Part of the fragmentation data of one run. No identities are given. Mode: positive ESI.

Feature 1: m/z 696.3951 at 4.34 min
200.1394 32
228.1348 19
245.1147 100
246.1171 9
342.1833 7
455.2647 9
472.2924 6
583.3277 25
584.3312 9
638.3461 7

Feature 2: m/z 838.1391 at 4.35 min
242.1456 7
245.1137 100
246.1143 6
373.1728 9
583.3261 17
584.3228 10
635.3529 8
653.3594 25
827.4316 6
828.4446 7

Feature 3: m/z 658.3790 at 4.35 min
211.1458 14
245.1135 100
246.1151 12
296.1936 15
342.1849 17
344.1839 24
395.2600 15
455.2554 11
583.3237 31
584.3350 10

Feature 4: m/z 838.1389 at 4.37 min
245.1130 100
246.1170 12
373.1656 4
455.2628 4
583.3242 18
584.3165 6
638.3455 5
653.3622 13
654.3599 5
827.4210 6

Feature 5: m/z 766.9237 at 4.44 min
245.1129 16
344.1817 100
409.2108 44
410.2140 13
480.2845 16
508.2764 75
509.2806 17
583.3249 39
607.3459 51
608.3441 19

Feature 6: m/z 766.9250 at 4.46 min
227.1003 15
344.1816 100
345.1850 18
409.2078 33
508.2752 72
509.2801 29
583.3225 42
584.3304 15
607.3463 52
608.3456 25

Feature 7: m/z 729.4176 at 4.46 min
199.1101 11
200.1408 71
227.1026 50
228.1291 28
229.1378 11
342.1863 12
344.1780 100
345.1779 16
583.3204 28
584.3193 23

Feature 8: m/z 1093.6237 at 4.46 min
245.1122 7
327.1601 4
344.1821 100
345.1823 13
346.1897 5
472.2344 7
583.3210 5
926.4975 37
927.4977 26
928.4885 5

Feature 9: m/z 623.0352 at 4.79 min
393.9688 18
413.9771 11
415.9740 11
455.9854 14
475.9936 21
477.9894 35
540.0065 94
541.0088 10
558.0184 28
623.0322 100

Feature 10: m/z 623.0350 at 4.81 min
393.9719 22
413.9763 12
415.9738 11
455.9870 21
475.9956 16
477.9894 36
540.0056 98
541.0110 13
558.0172 31
623.0324 100

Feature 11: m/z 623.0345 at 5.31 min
393.9709 19
413.9767 14
415.9718 11
455.9870 15
475.9918 16
477.9901 34
540.0068 100
541.0081 12
558.0169 34
623.0330 93

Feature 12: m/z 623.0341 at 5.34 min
351.9605 10
393.9718 25
413.9781 12
415.9731 14
455.9877 22
475.9938 23
477.9906 36
540.0054 100
558.0178 34
623.0325 96

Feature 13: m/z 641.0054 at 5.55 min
266.0472 44
416.8887 46
446.9851 40
557.9604 41
602.0172 100
602.0752 48

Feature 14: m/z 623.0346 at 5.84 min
393.9706 24
413.9780 15
415.9728 15
455.9881 21
475.9932 23
477.9910 43
540.0062 100
541.0098 15
558.0187 32
623.0319 91

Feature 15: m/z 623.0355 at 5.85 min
393.9717 21
413.9763 13
415.9728 14
455.9874 20
475.9922 23
477.9871 47
540.0062 100
541.0088 13
558.0161 33
623.0314 98

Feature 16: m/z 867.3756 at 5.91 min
176.0641 6
437.2017 5
453.1653 100
454.1727 25
455.1691 10
456.1877 4

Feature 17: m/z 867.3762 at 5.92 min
251.9358 5
437.1833 6
453.1671 100
454.1668 21
455.1697 11

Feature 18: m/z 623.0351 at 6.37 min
393.9703 22
413.9742 13
415.9733 17
455.9877 22
475.9948 23
477.9888 36
540.0056 95
541.0076 13
558.0179 32
623.0308 100

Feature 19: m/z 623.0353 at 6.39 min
351.9616 12
393.9695 21
413.9770 13
415.9724 17
455.9865 15
475.9950 23
477.9909 40
540.0052 100
558.0157 33
623.0314 92

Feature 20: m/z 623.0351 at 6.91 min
393.9690 26
413.9786 14
415.9767 14
455.9876 18
475.9931 19
477.9888 47
540.0069 100
541.0078 14
558.0192 29
623.0323 95

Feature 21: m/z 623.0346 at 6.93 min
393.9714 17
413.9765 12
415.9695 12
455.9873 23
475.9952 15
477.9895 30
540.0058 90
541.0142 12
558.0150 32
623.0323 100

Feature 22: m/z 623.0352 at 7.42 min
393.9714 24
413.9760 12
415.9744 14
455.9875 23
475.9921 20
477.9893 42
540.0073 97
541.0099 15
558.0172 31
623.0326 100

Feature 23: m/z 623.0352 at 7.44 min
393.9706 24
413.9764 13
415.9744 12
455.9862 18
475.9944 21
477.9890 38
540.0061 100
541.0074 15
558.0156 33
623.0308 96

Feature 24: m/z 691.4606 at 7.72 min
137.1259 6
226.9502 6
266.1592 5
422.2670 5
446.8607 5
463.1981 5
602.0148 10
633.9608 5
650.0070 5
691.4601 100

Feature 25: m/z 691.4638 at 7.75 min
216.9556 5
312.0569 4
551.5066 5
582.0159 5
650.0120 6
691.4607 100

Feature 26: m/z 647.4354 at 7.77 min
135.0059 6
140.0679 3
158.9661 4
239.0077 4
270.8853 4
423.2174 4
647.4333 100

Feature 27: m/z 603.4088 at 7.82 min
372.8324 5
375.1941 6
603.4081 100

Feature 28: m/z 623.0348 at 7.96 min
393.9716 19
413.9755 16
415.9725 16
455.9872 15
475.9924 20
477.9891 40
540.0070 100
541.0099 12
558.0184 23
623.0309 84

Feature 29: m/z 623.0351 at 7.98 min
331.9551 13
393.9696 24
415.9718 18
455.9923 13
475.9940 18
477.9904 39
540.0059 100
541.0128 17
558.0148 36
623.0326 83

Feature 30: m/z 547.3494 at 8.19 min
166.0900 5
175.0938 4
283.1749 7
283.2631 86
284.2652 21
375.1926 7
432.2556 7
509.2378 6
525.2977 5
547.3492 100

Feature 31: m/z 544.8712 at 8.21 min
89.0587 5
133.0847 8
177.1141 3
283.2633 100
284.2651 19
285.2685 2
333.1850 3
353.2665 3
377.2195 4
431.2355 2

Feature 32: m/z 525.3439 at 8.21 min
117.0902 3
133.0875 11
134.0882 5
144.0813 4
177.1128 6
192.8441 5
283.2629 100
284.2666 13
387.2062 5
467.0854 3

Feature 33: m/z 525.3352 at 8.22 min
133.0860 4
221.2323 1
239.2383 1
283.2640 32
284.2653 11
285.2693 1
353.2747 1
377.2114 2
471.0003 1
525.3334 100

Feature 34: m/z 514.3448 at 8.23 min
89.0603 8
123.1210 4
189.1097 4
211.1423 5
283.2625 100
284.2632 33
287.1349 5
333.1927 8
377.2213 6
443.2602 4

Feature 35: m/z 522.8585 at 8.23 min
109.0981 5
133.0859 7
151.1080 4
283.1739 5
283.2629 100
284.2685 24
285.2673 6
353.2681 6
377.2209 5
521.3258 3

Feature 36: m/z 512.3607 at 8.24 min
90.9790 6
95.0837 4
161.1112 4
177.1672 5
283.2631 100
284.2631 22
285.2686 7
318.9941 5
377.2121 6
509.2738 4

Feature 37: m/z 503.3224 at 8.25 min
95.0833 2
109.1038 2
133.0843 3
175.0877 2
177.1113 5
281.2602 2
283.2633 63
284.2658 8
285.2753 2
503.3193 100

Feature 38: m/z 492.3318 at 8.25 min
95.0836 7
133.0833 8
144.0778 5
265.1573 4
283.2623 100
284.2705 30
343.1308 6
371.2097 5
421.2344 5
441.2708 4

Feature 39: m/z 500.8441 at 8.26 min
95.0861 5
133.0877 2
221.2345 2
283.2634 100
284.2642 17
411.3127 2
471.2964 3

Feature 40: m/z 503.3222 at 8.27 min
81.0696 1
144.0760 1
177.1105 1
283.2631 18
284.2691 3
285.2693 1
499.3240 1
500.3039 1
501.3709 1
503.3194 100

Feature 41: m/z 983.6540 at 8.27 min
133.0851 2
177.1030 3
184.8838 2
269.9065 2
283.2641 9
284.2668 4
983.6489 100

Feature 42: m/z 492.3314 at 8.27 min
133.0852 5
150.1109 3
177.1174 9
254.1357 4
283.2622 100
284.2658 17
285.2709 5
289.1573 3
305.1595 3
333.1918 4

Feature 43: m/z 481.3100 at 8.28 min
89.0599 5
133.0846 3
137.1321 2
177.1086 4
211.1190 2
239.2477 3
283.2633 100
284.2671 18
285.2650 3
481.3052 31

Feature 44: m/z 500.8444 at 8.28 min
117.0867 3
133.0877 6
177.1057 5
239.2415 6
252.8752 3
283.2627 100
284.2659 19
294.9474 3
303.1609 4
377.2168 5

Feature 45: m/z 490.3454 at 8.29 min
89.0543 4
177.1141 5
239.2331 6
283.2615 100
284.2659 23
455.3391 5

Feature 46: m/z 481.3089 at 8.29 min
89.0606 1
133.0862 2
283.2630 18
284.2654 3
377.2162 1
421.2513 1
481.3063 100

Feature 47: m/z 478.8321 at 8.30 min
89.0596 2
137.1363 2
166.0893 3
216.9219 3
239.2323 3
283.2615 100
284.2659 12
308.1083 8
364.1837 5
365.7693 2

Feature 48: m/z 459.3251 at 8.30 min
117.0971 4
133.0849 9
135.0876 3
161.1363 3
177.1104 5
283.2618 100
284.2636 10
356.7703 3

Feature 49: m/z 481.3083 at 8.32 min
89.0588 1
133.0873 2
177.1084 1
283.2623 15
284.2644 3
362.7837 1
377.2159 1
435.2257 1
478.3027 1
481.3064 100

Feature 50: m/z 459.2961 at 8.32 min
81.0696 3
95.0869 3
109.1018 2
175.1075 3
283.2614 100
284.2661 14
285.2671 3
457.3434 8
459.2979 52

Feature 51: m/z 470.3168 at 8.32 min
133.0851 5
165.0858 9
177.1129 8
181.1149 11
222.1117 5
283.2630 100
284.2682 17
285.2729 6
325.2271 5
333.1883 9

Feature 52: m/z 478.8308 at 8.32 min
93.0710 7
95.0858 7
239.0197 5
239.2390 6
283.2613 100
284.2654 17
307.1121 10
364.1747 10
391.1729 6
391.2206 6

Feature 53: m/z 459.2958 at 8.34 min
95.0858 2
133.0840 2
177.1110 1
221.2245 1
283.2623 22
284.2629 5
285.2708 2
456.2801 1
457.3478 5
459.2944 100

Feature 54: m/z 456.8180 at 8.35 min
81.0668 8
95.0884 8
109.0948 6
205.0856 6
206.1624 7
283.2640 100
284.2677 16
285.2708 10

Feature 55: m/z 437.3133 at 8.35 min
109.1012 6
133.0858 14
177.1069 7
205.1540 5
259.2368 7
283.2187 5
283.2633 100
284.2646 19
286.0285 5
399.3196 4

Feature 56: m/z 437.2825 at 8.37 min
89.0586 6
95.0839 7
133.0849 19
221.2162 5
245.0592 5
248.1721 5
270.9690 5
283.2645 100
284.2647 10
437.2791 60

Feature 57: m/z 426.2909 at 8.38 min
176.0716 6
186.9487 6
283.2634 100
284.2668 15
301.1397 6
333.1854 10
349.1768 6

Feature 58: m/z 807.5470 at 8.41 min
807.5440 100

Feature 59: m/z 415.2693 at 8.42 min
89.0575 15
102.0474 18
133.0836 15
172.0602 33
207.1763 15
283.2673 100
284.1856 19
413.2902 16
413.3230 19
415.2651 18

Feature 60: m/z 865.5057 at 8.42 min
135.0033 6
225.0158 6
807.5454 100
808.5438 52
808.6545 7
809.5371 18
865.5109 18

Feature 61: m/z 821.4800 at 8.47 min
162.9092 5
275.0630 4
284.9195 5
638.7224 5
763.5164 100
764.5255 51
765.5212 8
801.4575 4
821.4686 14

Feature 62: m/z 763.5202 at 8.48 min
283.2631 1
763.5174 100

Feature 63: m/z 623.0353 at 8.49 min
393.9725 22
413.9805 16
415.9718 17
455.9886 21
475.9960 23
477.9907 39
540.0059 98
541.0057 20
558.0188 28
623.0323 100

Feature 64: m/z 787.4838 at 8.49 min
121.0332 4
181.0018 4
283.2634 17
284.2643 7
503.2309 6
719.4911 100
720.4937 46
721.4919 9

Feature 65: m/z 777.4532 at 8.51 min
282.8139 5
317.8981 3
570.0878 3
719.4958 100
720.5007 46
721.3512 4
721.5002 9
777.4484 3

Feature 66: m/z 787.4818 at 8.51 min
200.9593 5
283.2627 32
399.9061 7
675.4572 5
719.4919 100
720.4933 46
720.5557 6
721.4860 6
753.4323 6

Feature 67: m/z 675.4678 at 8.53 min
675.4653 100
675.9510 1

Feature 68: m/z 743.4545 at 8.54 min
140.0782 5
198.1951 6
283.2627 34
378.7331 4
459.2180 7
675.4630 100
676.4673 31
677.4612 16
708.4050 5

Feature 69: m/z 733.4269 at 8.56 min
592.5330 4
675.4675 100
676.4708 33
677.4722 8

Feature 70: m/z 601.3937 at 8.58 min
162.0475 3
363.1569 11
364.1657 3
543.3833 7
599.2641 5
601.3890 100

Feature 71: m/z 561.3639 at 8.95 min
140.0701 2
176.0995 2
177.1042 2
224.8653 2
275.1268 2
311.2941 33
312.2988 9
313.3067 3
480.9541 2
561.3620 100

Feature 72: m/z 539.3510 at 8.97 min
133.0870 1
267.2647 1
284.2636 1
299.3017 1
311.2954 15
312.2922 2
313.3103 1
349.1745 1
374.3466 1
539.3488 100

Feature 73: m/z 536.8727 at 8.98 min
95.0854 7
113.0612 4
120.9837 4
133.0824 7
166.0932 8
188.1043 5
267.2674 5
311.2938 100
312.2943 16
377.2101 5

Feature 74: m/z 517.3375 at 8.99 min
133.0841 5
177.1129 2
213.0723 2
244.8724 2
311.2932 51
312.2951 14
313.1910 2
314.2965 2
381.2924 3
517.3352 100

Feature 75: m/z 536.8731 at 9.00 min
107.0474 8
175.9546 8
200.9498 7
263.0717 9
281.3046 7
311.2951 100
312.2971 31
335.9338 7
340.8125 8
413.2172 7

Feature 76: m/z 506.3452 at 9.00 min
89.0598 10
177.1108 9
243.1204 5
265.2504 9
311.2944 100
312.2952 16
313.7383 7
360.3195 5
421.2462 9

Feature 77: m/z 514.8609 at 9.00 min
89.0587 4
133.0899 9
137.1316 5
144.0846 4
175.0968 4
213.0769 4
239.1668 7
311.2960 100
312.2982 16
471.3097 4

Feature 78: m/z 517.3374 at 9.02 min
311.2945 5
312.2979 2
517.3348 100

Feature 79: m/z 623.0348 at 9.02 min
393.9708 21
413.9779 11
415.9684 13
455.9828 15
475.9966 14
477.9927 40
540.0037 87
541.0074 13
558.0166 30
623.0322 100

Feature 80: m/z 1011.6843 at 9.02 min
140.0670 3
312.2967 6
445.0556 3
689.8666 3
981.8297 3
994.4941 3
1011.6807 100

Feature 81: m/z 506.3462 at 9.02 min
95.0870 6
109.1048 4
133.0860 4
177.1131 5
311.2946 100
312.2972 34
328.0360 3
378.2153 5
481.2589 4

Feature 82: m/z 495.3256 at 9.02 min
81.0701 5
85.1000 4
133.0834 5
158.9632 3
265.1660 4
303.1600 3
311.2946 100
312.2985 11
495.3209 45

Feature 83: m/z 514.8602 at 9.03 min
89.0638 4
133.0872 8
166.0922 9
221.1404 6
283.1852 5
311.2937 100
312.2967 7
364.9861 4
377.2146 7
453.7866 4

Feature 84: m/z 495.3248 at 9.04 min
89.0607 1
124.0865 1
133.0876 2
155.0991 1
175.0313 1
311.2932 14
312.3008 3
495.3220 100

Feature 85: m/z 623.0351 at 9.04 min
393.9703 19
413.9765 10
415.9764 14
455.9820 17
475.9943 18
477.9903 35
540.0060 94
541.0045 13
558.0190 31
623.0344 100

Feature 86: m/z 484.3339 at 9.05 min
83.0886 4
89.0601 5
95.0865 5
177.1128 8
262.8703 6
283.1938 4
302.8380 4
311.2930 100
312.2994 21
481.3792 4

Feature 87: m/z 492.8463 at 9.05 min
99.1174 7
149.1367 7
184.8873 9
194.0954 6
242.8523 7
267.2682 6
291.9376 7
311.2952 100
312.2999 37
313.2924 8

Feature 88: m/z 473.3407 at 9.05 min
85.1054 5
90.0613 5
111.1146 4
133.0833 9
135.0931 5
146.0244 6
184.8904 5
311.2932 100
312.3024 38
471.3472 5

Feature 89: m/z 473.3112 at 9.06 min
89.0591 9
107.9680 4
133.0856 12
146.0241 4
167.1453 5
177.1152 5
311.1454 4
311.2947 100
312.2981 14
473.3143 24

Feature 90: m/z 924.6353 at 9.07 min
312.2832 2
313.2928 1
359.0664 1
419.2803 1
530.2125 1
621.0605 1
682.6865 1
922.0135 5
922.9941 1
924.6323 100

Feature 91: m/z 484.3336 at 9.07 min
89.0635 5
95.0819 3
97.0985 4
109.1045 6
184.8840 5
283.1597 4
311.2932 100
312.2991 9

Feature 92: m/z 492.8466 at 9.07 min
109.1012 7
162.0489 11
177.1155 12
216.9257 7
297.2857 8
310.6950 7
311.2936 100
312.3015 10

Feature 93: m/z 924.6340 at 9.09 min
923.6271 100
924.6313 56

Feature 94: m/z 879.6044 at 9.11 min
311.2938 1
879.6004 100

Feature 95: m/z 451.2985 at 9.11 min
95.0873 16
181.0445 10
245.1151 12
311.2905 100
312.2911 32
414.8293 10
451.2981 27

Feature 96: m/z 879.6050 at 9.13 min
879.6005 100

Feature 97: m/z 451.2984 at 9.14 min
133.0861 12
200.9426 11
311.2912 65
312.3100 13
451.2966 100

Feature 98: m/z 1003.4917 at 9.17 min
763.8890 3
835.5765 100
836.5810 37
837.5756 16
838.5754 4

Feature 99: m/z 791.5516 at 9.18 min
311.2937 1
791.5479 100

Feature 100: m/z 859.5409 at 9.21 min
177.1150 3
245.0171 3
257.0790 4
311.2948 7
547.2692 3
735.9922 4
791.5487 100
792.5541 49
793.5576 14

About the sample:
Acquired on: maXis
Sample: time: 0 h; treatment: Glycocholic acid; setting: bioreactor
Title: Bile Acid Bioreactor Samples
Tags: Bile Acids
